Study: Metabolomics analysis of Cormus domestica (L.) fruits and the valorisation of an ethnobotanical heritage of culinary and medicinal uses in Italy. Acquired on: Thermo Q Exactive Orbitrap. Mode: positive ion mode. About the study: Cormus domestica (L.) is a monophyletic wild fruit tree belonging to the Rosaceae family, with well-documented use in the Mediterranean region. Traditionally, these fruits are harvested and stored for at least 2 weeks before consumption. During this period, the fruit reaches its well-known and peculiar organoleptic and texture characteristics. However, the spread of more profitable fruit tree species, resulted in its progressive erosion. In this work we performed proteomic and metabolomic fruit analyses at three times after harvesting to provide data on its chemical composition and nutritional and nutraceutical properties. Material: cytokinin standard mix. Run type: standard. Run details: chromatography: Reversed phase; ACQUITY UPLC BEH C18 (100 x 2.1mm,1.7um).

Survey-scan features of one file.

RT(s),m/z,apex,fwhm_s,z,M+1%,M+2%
651,250.178,5.7e5,2,-,-,-
651,143.036,3.1e5,11,-,-,-
651,307.260,2.9e5,5,-,-,-
651,172.094,2.7e5,24,-,-,-
651,363.287,4.0e5,8,-,-,-
651,480.550,6.0e5,3,-,-,-
651,573.147,5.6e5,3,1,55,-
651,149.018,5.2e5,4,-,-,-
651,116.991,4.5e5,2,-,-,-
651,568.191,4.0e5,1,-,-,-
652,145.049,8.9e5,17,-,-,-
652,255.120,4.1e5,62,-,-,-
652,149.023,1.4e6,6,-,-,-
652,304.933,2.9e5,36,-,-,-
652,295.152,3.6e5,27,-,-,-
652,271.151,2.8e5,11,-,-,-
653,406.329,1.9e6,3,1,29,-
653,377.212,1.3e6,6,1,22,-
653,384.347,3.2e5,3,-,-,-
653,216.999,2.7e5,74,-,-,-
653,155.106,2.7e5,4,-,-,-
653,305.245,9.1e5,2,-,-,-
654,162.992,9.4e5,6,-,-,-
654,411.250,9.1e5,2,-,-,-
654,172.988,6.6e5,114,-,-,-
654,141.958,1.1e6,6,-,-,-
654,297.167,3.4e5,73,-,-,-
654,317.245,4.2e5,2,-,-,-
654,249.045,3.5e5,50,-,-,-
654,421.328,2.9e5,1,-,-,-
655,408.308,1.2e6,2,-,-,-
655,145.049,8.5e5,6,-,-,-
655,349.271,7.1e5,5,-,-,-
655,228.196,6.8e5,2,-,-,-
655,374.859,2.9e5,18,-,-,-
655,406.253,1.3e6,2,1,33,-
655,250.178,5.2e5,2,-,-,-
655,87.083,3.0e5,5,-,-,-
655,696.847,2.7e5,6,-,-,-
655,315.229,4.0e5,2,-,-,-
655,465.355,4.0e5,6,-,-,-
655,308.868,2.8e5,9,-,-,-
656,185.078,3.1e5,31,-,-,-
656,297.049,2.8e5,3,-,-,-
656,306.277,2.3e6,2,1,20,-
656,284.295,2.1e6,2,1,21,-
657,707.169,4.9e5,2,-,-,-
657,157.047,3.9e5,59,-,-,-
657,702.213,3.1e5,1,-,-,-
657,197.114,4.3e5,64,-,-,-
657,241.104,3.1e5,28,-,-,-
657,107.049,4.7e5,4,-,-,-
657,231.084,2.8e5,28,-,-,-
657,429.276,1.7e6,4,1,28,-
657,408.347,1.2e6,4,1,28,-
657,436.378,8.0e5,4,1,32,-
657,206.071,3.5e5,89,-,-,-
657,201.073,3.4e5,61,-,-,-
657,176.988,2.9e5,19,-,-,-
657,183.101,2.8e5,3,-,-,-
658,327.221,1.7e6,2,1,16,-
658,625.587,1.2e6,2,1,42,-
658,383.214,5.2e5,1,-,-,-
658,363.182,4.5e5,2,-,-,-
658,343.269,4.0e5,2,-,-,-
658,373.226,3.6e5,1,-,-,-
658,375.296,3.2e5,1,-,-,-
658,295.195,3.2e5,1,-,-,-
658,723.600,2.7e5,1,-,-,-
658,341.200,7.4e5,2,-,-,-
658,520.581,5.2e5,3,-,-,-
658,385.210,4.2e5,1,-,-,-
658,267.032,4.1e5,87,-,-,-
658,481.349,4.1e5,2,-,-,-
658,437.323,3.1e5,2,-,-,-
658,351.187,2.7e5,1,-,-,-
658,508.581,1.7e6,3,1,38,-
658,350.303,4.7e5,2,-,-,-
658,142.084,2.9e5,14,-,-,-
658,230.966,2.8e5,11,-,-,-
658,91.980,2.7e5,15,-,-,-
659,285.167,3.5e5,71,-,-,-
659,191.031,3.7e5,44,-,-,-
659,153.052,3.0e5,14,-,-,-
659,217.047,2.9e5,17,-,-,-
659,279.195,3.3e5,3,-,-,-
659,521.381,2.9e5,2,-,-,-
659,283.282,2.8e5,2,-,-,-
659,363.287,2.8e5,3,-,-,-
659,367.245,2.7e5,26,-,-,-
660,284.295,2.0e6,2,1,23,-
660,332.292,6.3e5,2,-,-,-
660,310.310,4.7e5,4,-,-,-
660,213.109,4.2e5,72,-,-,-
660,389.303,3.6e5,3,-,-,-
660,449.359,3.0e5,14,-,-,-
660,162.992,8.2e5,6,-,-,-
660,568.470,4.1e5,1,-,-,-
660,171.062,4.0e5,142,-,-,-
660,570.384,3.4e5,15,-,-,-
660,155.105,2.8e5,3,-,-,-
660,283.151,2.8e5,27,-,-,-
660,424.303,8.7e5,2,-,-,-
660,546.488,4.8e5,3,-,-,-
660,199.058,2.8e5,16,-,-,-
661,381.297,1.3e6,2,-,-,-
661,640.587,8.4e5,2,1,35,-
661,337.259,5.0e5,1,-,-,-
661,411.287,3.7e5,2,-,-,-
661,271.151,2.8e5,8,-,-,-
661,186.118,2.7e5,6,-,-,-
661,353.236,1.8e6,2,1,25,-
661,367.216,1.4e6,2,-,-,-
661,321.210,1.1e6,2,-,-,-
661,345.176,8.2e5,2,-,-,-
661,395.214,7.4e5,2,-,-,-
661,389.197,7.4e5,2,-,-,-
661,327.227,7.3e5,2,-,-,-
661,347.173,3.9e5,1,-,-,-
661,128.070,3.1e5,4,-,-,-
661,170.978,3.1e5,31,-,-,-
661,377.202,8.2e5,2,-,-,-
661,369.285,5.1e5,2,-,-,-
661,457.184,4.0e5,2,-,-,-
661,379.200,3.6e5,2,-,-,-
662,490.212,3.7e5,1,-,-,-
662,274.906,3.3e5,109,-,-,-
662,183.101,3.0e5,4,-,-,-
662,167.034,2.1e6,2,-,-,-
662,121.028,1.8e6,2,-,-,-
662,507.263,1.8e6,2,1,29,-
662,410.258,1.7e6,2,2,41,-
662,103.315,1.6e6,2,-,-,-
662,113.132,1.6e6,2,-,-,-
662,478.388,1.5e6,2,1,31,-
662,819.517,1.4e6,2,1,58,-
662,491.285,1.3e6,2,1,48,-
662,89.280,1.2e6,2,-,-,-
662,89.282,1.1e6,2,-,-,-
662,466.352,1.0e6,2,-,-,-
662,491.209,9.1e5,2,-,-,-
662,89.391,7.1e5,1,-,-,-
662,261.148,6.8e5,2,-,-,-
662,493.210,6.6e5,1,-,-,-
662,691.418,6.4e5,3,-,-,-
662,89.393,5.8e5,1,-,-,-
662,492.404,5.0e5,2,-,-,-
662,593.329,4.1e5,2,-,-,-
662,204.969,3.3e5,134,-,-,-
662,611.211,3.2e5,1,-,-,-
662,422.326,2.5e6,2,1,27,-
662,499.202,2.3e6,2,1,28,48
662,549.241,1.6e6,2,1,30,-
662,459.258,1.3e6,2,-,-,-
662,71.086,1.2e6,2,-,-,-
662,503.199,9.9e5,2,-,-,-
662,798.588,8.8e5,1,-,-,-
662,71.084,7.9e5,3,-,-,-
662,520.435,7.0e5,2,-,-,-
662,543.224,6.3e5,2,-,-,-
662,97.820,4.3e5,1,-,-,-
662,297.049,3.4e5,4,-,-,-
663,400.272,1.5e6,2,2,61,-
663,479.234,1.9e6,2,1,30,55
663,439.290,1.7e6,2,1,29,-
663,143.070,1.6e6,2,-,-,-
663,390.289,1.4e6,1,-,-,-
663,101.060,1.3e6,2,-,-,-
663,273.206,1.2e6,2,-,-,-
663,529.272,1.0e6,2,-,-,-
663,483.230,8.5e5,2,-,-,-
663,471.240,7.8e5,2,-,-,-
663,487.293,6.8e5,1,-,-,-
663,83.049,4.1e5,1,-,-,-
663,241.179,3.9e5,1,-,-,-
663,444.337,3.3e5,4,-,-,-
663,255.149,2.8e5,6,-,-,-
663,331.216,2.8e5,5,-,-,-
663,129.055,2.2e6,3,-,-,-
663,402.358,2.1e6,2,1,23,-
663,400.342,1.8e6,3,-,-,-
663,147.065,1.5e6,2,-,-,-
663,98.323,1.4e6,2,-,-,-
663,175.096,1.2e6,2,-,-,-
663,523.256,9.3e5,2,-,-,-
663,84.843,8.0e5,2,-,-,-
663,145.049,7.7e5,10,-,-,-
663,444.404,7.5e5,2,-,-,-
663,84.844,7.2e5,2,-,-,-
663,471.317,5.2e5,1,-,-,-
663,195.018,4.3e5,97,-,-,-
663,333.048,4.0e5,14,-,-,-
663,283.263,3.5e5,8,-,-,-
663,597.260,2.9e5,1,-,-,-
663,298.200,2.7e5,3,-,-,-
664,141.958,1.1e6,3,-,-,-
664,671.449,5.2e5,3,-,-,-
664,150.969,4.2e5,41,-,-,-
664,245.051,2.7e5,2,-,-,-
664,548.612,8.7e5,3,-,-,-
664,443.268,6.1e5,2,-,-,-
664,413.289,4.9e5,5,-,-,-
664,647.165,4.6e5,2,-,-,-
664,359.315,3.9e5,2,-,-,-
665,536.612,2.0e6,3,1,39,-
665,427.318,4.8e5,3,-,-,-
665,155.105,3.0e5,5,-,-,-
665,196.014,2.7e5,3,-,-,-
665,249.185,4.7e5,58,-,-,-
665,128.070,3.8e5,14,-,-,-
666,167.068,3.0e5,5,-,-,-
666,225.146,2.8e5,2,-,-,-
666,199.169,2.6e5,3,-,-,-
666,338.342,1.4e6,2,-,-,-
666,360.324,9.2e5,2,-,-,-
666,841.579,1.3e6,2,1,50,-
666,481.284,5.9e5,2,-,-,-
666,109.101,3.4e5,6,-,-,-
667,487.245,1.4e6,2,1,27,-
667,861.548,1.2e6,2,1,54,-
667,539.259,9.7e5,2,-,-,-
667,207.028,6.5e5,2,-,-,-
667,508.363,6.2e5,2,-,-,-
667,494.347,5.7e5,1,-,-,-
667,919.554,5.0e5,1,-,-,-
667,239.055,4.7e5,1,-,-,-
667,338.284,1.4e6,2,1,29,-
667,407.313,3.3e5,4,-,-,-
667,286.959,2.7e5,9,-,-,-
667,668.618,8.3e5,2,1,53,-
667,162.992,7.5e5,4,-,-,-
668,317.245,9.7e5,2,-,-,-
668,391.317,3.3e5,3,-,-,-
668,295.263,3.0e5,2,-,-,-
668,185.078,3.0e5,8,-,-,-
668,427.281,3.9e5,4,-,-,-
668,249.109,3.1e5,2,-,-,-
668,312.326,4.4e5,1,-,-,-
669,549.376,3.5e5,2,-,-,-
669,325.271,3.3e5,8,-,-,-
669,519.365,7.6e5,4,-,-,-
669,397.329,4.8e5,2,-,-,-
669,353.302,4.0e5,2,-,-,-
669,364.357,3.5e5,2,-,-,-
670,493.386,4.6e5,5,-,-,-
670,551.391,3.9e5,1,-,-,-
670,199.058,2.8e5,3,-,-,-
670,138.989,2.8e5,11,-,-,-
670,136.000,2.8e5,6,-,-,-
670,149.007,7.5e5,6,-,-,-
670,298.200,2.8e5,9,-,-,-
670,537.376,6.7e5,2,-,-,-
671,405.243,5.9e5,6,-,-,-
671,306.894,3.4e5,24,-,-,-
671,136.036,2.7e5,9,-,-,-
671,149.023,1.9e6,4,-,-,-
671,145.049,7.2e5,3,-,-,-
671,216.999,2.8e5,16,-,-,-
672,162.992,9.2e5,4,-,-,-
672,172.988,7.2e5,29,-,-,-
672,383.399,6.9e5,2,-,-,-
672,539.392,6.1e5,2,-,-,-
672,99.044,3.4e5,34,-,-,-
672,157.002,2.8e5,4,-,-,-
672,564.644,2.7e5,1,-,-,-
672,149.018,6.7e5,10,-,-,-
672,362.240,2.9e5,8,-,-,-
672,269.172,2.8e5,6,-,-,-
672,452.858,2.9e5,11,-,-,-
673,141.958,1.1e6,5,-,-,-
673,563.391,1.0e6,2,-,-,-
673,393.333,3.9e5,2,-,-,-
673,149.972,3.0e5,3,-,-,-
673,145.049,6.6e5,7,-,-,-
673,219.026,5.7e5,5,-,-,-
673,209.033,3.7e5,19,-,-,-
673,696.650,2.8e5,2,-,-,-
673,83.010,2.7e5,8,-,-,-
673,162.992,8.9e5,4,-,-,-
673,184.977,2.9e5,10,-,-,-
674,389.397,2.9e5,9,-,-,-
674,187.094,2.8e5,12,-,-,-
674,168.947,2.8e5,9,-,-,-
674,384.871,2.7e5,14,-,-,-
674,565.407,9.6e5,2,1,34,-
674,486.867,3.2e5,13,-,-,-
674,311.183,2.8e5,16,-,-,-
674,124.972,2.7e5,10,-,-,-
674,287.133,3.0e5,14,-,-,-
674,516.850,3.0e5,13,-,-,-
674,838.838,2.9e5,4,-,-,-
675,215.089,2.8e5,6,-,-,-
675,517.370,2.7e5,3,-,-,-
675,350.342,1.7e6,2,1,26,-
675,578.659,6.6e5,3,1,55,-
675,94.065,2.9e5,4,-,-,-
675,111.080,2.8e5,2,-,-,-
676,312.326,2.0e6,2,1,21,-
676,334.308,1.8e6,2,-,-,-
676,465.377,6.5e5,6,-,-,-
676,509.285,5.4e5,8,-,-,-
676,109.101,2.9e5,6,-,-,-
676,397.331,9.0e5,2,-,-,-
676,859.605,6.1e5,4,1,59,-
676,74.068,4.3e5,137,-,-,-
676,199.169,2.8e5,3,-,-,-
676,705.527,2.8e5,2,-,-,-
676,228.956,2.7e5,7,-,-,-
676,355.252,1.1e6,2,-,-,-
676,831.574,7.1e5,6,1,61,-
676,456.404,3.5e5,1,-,-,-
676,297.240,3.1e5,10,-,-,-
676,323.226,3.0e5,2,-,-,-
676,128.989,2.9e5,12,-,-,-
676,457.271,1.8e6,7,1,35,-
676,553.407,1.4e6,2,1,42,-
676,369.231,4.8e5,2,-,-,-
677,149.023,2.0e6,5,-,-,-
677,478.389,1.9e6,7,1,31,-
677,464.373,1.6e6,9,-,-,-
677,503.267,3.5e5,6,-,-,-
677,331.217,3.4e5,24,-,-,-
677,305.245,2.7e5,3,-,-,-
677,811.606,6.4e5,6,1,47,-
677,492.404,6.4e5,9,-,-,-
677,283.263,3.0e5,9,-,-,-
677,165.088,3.0e5,15,-,-,-
678,141.958,9.1e5,3,-,-,-
678,74.097,2.9e5,13,-,-,-
678,176.023,2.8e5,4,-,-,-
679,383.399,6.3e5,2,-,-,-
679,422.294,4.9e5,2,-,-,-
679,421.329,4.4e5,4,-,-,-
679,579.423,2.2e6,2,1,35,-
679,376.297,1.0e6,2,-,-,-
679,428.311,4.7e5,1,-,-,-
679,778.632,3.8e5,1,-,-,-
679,286.959,2.7e5,14,-,-,-
679,143.031,2.7e5,3,-,-,-
679,162.992,8.5e5,3,-,-,-
679,289.925,3.3e5,13,-,-,-
679,245.050,2.6e5,3,-,-,-
680,493.349,6.3e5,2,-,-,-
680,145.049,6.3e5,3,-,-,-
680,262.992,2.8e5,24,-,-,-
681,319.261,5.9e5,1,-,-,-
681,167.031,3.8e5,18,-,-,-
681,187.094,3.6e5,46,-,-,-
681,128.989,2.9e5,13,-,-,-
681,141.958,1.0e6,2,-,-,-
681,433.330,7.6e5,7,1,34,-
681,297.279,5.7e5,3,-,-,-
681,141.091,3.2e5,28,-,-,-
681,128.070,3.0e5,2,-,-,-
681,162.991,8.2e5,2,-,-,-
681,409.328,7.6e5,3,-,-,-
681,281.136,3.0e5,18,-,-,-
681,271.151,2.8e5,21,-,-,-
681,257.136,2.7e5,3,-,-,-
682,362.241,3.0e5,13,-,-,-
682,288.990,3.1e5,22,-,-,-
682,83.010,2.7e5,3,-,-,-
682,235.085,3.5e5,8,-,-,-
682,158.087,2.8e5,7,-,-,-
683,206.071,3.9e5,40,-,-,-
683,203.060,2.7e5,7,-,-,-
683,584.837,3.1e5,6,-,-,-
683,501.375,3.2e5,9,-,-,-
683,141.958,8.4e5,4,-,-,-
683,907.772,4.3e5,35,-,-,-
683,265.141,3.0e5,9,-,-,-
684,149.023,2.1e6,8,1,12,-
684,366.373,7.9e5,2,-,-,-
684,388.355,6.7e5,2,-,-,-
684,336.259,2.7e5,1,-,-,-
684,167.034,8.5e5,2,-,-,-
685,162.991,9.1e5,3,-,-,-
685,184.977,3.0e5,6,-,-,-
685,167.068,3.6e5,18,-,-,-
685,780.634,3.4e5,1,-,-,-
685,166.064,2.7e5,3,-,-,-
686,565.407,3.4e5,1,-,-,-
686,517.370,3.0e5,5,-,-,-
686,94.065,2.7e5,3,-,-,-
686,145.049,6.8e5,5,-,-,-
686,575.412,2.8e5,2,-,-,-
687,141.958,9.5e5,4,-,-,-
687,469.386,3.5e5,1,-,-,-
687,337.198,2.7e5,5,-,-,-
687,385.307,4.3e5,1,-,-,-
687,379.245,3.5e5,25,-,-,-
687,381.333,3.8e5,2,-,-,-
687,297.240,3.1e5,11,-,-,-
687,199.169,2.7e5,3,-,-,-
688,133.040,2.7e5,4,-,-,-
688,135.992,2.7e5,3,-,-,-
688,241.104,3.3e5,19,-,-,-
688,231.084,3.1e5,24,-,-,-
688,128.070,2.8e5,4,-,-,-
688,162.991,9.5e5,8,-,-,-
